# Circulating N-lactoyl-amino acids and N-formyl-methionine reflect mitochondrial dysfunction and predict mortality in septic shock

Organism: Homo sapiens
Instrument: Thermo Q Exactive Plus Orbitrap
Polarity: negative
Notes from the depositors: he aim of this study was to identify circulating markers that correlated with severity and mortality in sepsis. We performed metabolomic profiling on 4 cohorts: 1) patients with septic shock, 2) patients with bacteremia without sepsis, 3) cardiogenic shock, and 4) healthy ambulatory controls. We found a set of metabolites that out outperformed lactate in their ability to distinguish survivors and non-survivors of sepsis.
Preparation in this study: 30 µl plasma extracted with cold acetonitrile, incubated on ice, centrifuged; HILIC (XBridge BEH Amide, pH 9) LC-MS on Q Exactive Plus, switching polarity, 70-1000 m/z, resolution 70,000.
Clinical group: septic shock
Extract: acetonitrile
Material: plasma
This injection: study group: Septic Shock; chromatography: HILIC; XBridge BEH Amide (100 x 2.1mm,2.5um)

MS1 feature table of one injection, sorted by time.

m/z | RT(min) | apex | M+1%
121.030 | 1.45 | 8.1e5 | -
185.155 | 1.45 | 5.9e5 | -
79.957 | 1.45 | 5.4e5 | -
146.061 | 1.45 | 4.8e5 | -
267.197 | 1.45 | 2.9e5 | -
296.231 | 1.45 | 2.3e5 | -
291.125 | 1.45 | 2.1e5 | -
126.901 | 1.45 | 2.1e5 | -
270.216 | 1.45 | 1.3e5 | -
313.827 | 1.45 | 8.8e4 | -
223.134 | 1.45 | 7.4e4 | -
73.030 | 1.47 | 8.6e5 | -
147.020 | 1.47 | 4.6e5 | -
266.009 | 1.47 | 4.5e5 | -
136.970 | 1.47 | 2.6e5 | -
102.064 | 1.47 | 2.5e5 | -
251.012 | 1.47 | 1.8e5 | -
376.098 | 1.47 | 1.6e5 | -
133.992 | 1.47 | 1.5e5 | -
399.218 | 1.47 | 1.5e5 | -
890.591 | 1.47 | 1.5e5 | -
467.196 | 1.47 | 1.2e5 | -
178.087 | 1.47 | 1.1e5 | -
173.987 | 1.47 | 9.3e4 | -
426.298 | 1.49 | 5.7e5 | 25
892.608 | 1.49 | 3.8e5 | 53
450.298 | 1.49 | 2.5e5 | -
398.266 | 1.49 | 2.5e5 | -
331.192 | 1.49 | 1.7e5 | -
852.609 | 1.49 | 1.6e5 | 46
245.093 | 1.49 | 1.5e5 | -
469.212 | 1.49 | 1.5e5 | -
200.039 | 1.49 | 1.5e5 | -
427.213 | 1.49 | 1.4e5 | -
93.512 | 1.49 | 1.4e5 | -
453.317 | 1.49 | 1.3e5 | -
368.219 | 1.49 | 1.3e5 | -
366.204 | 1.49 | 1.0e5 | -
265.181 | 1.49 | 7.7e4 | -
164.035 | 1.51 | 7.6e5 | -
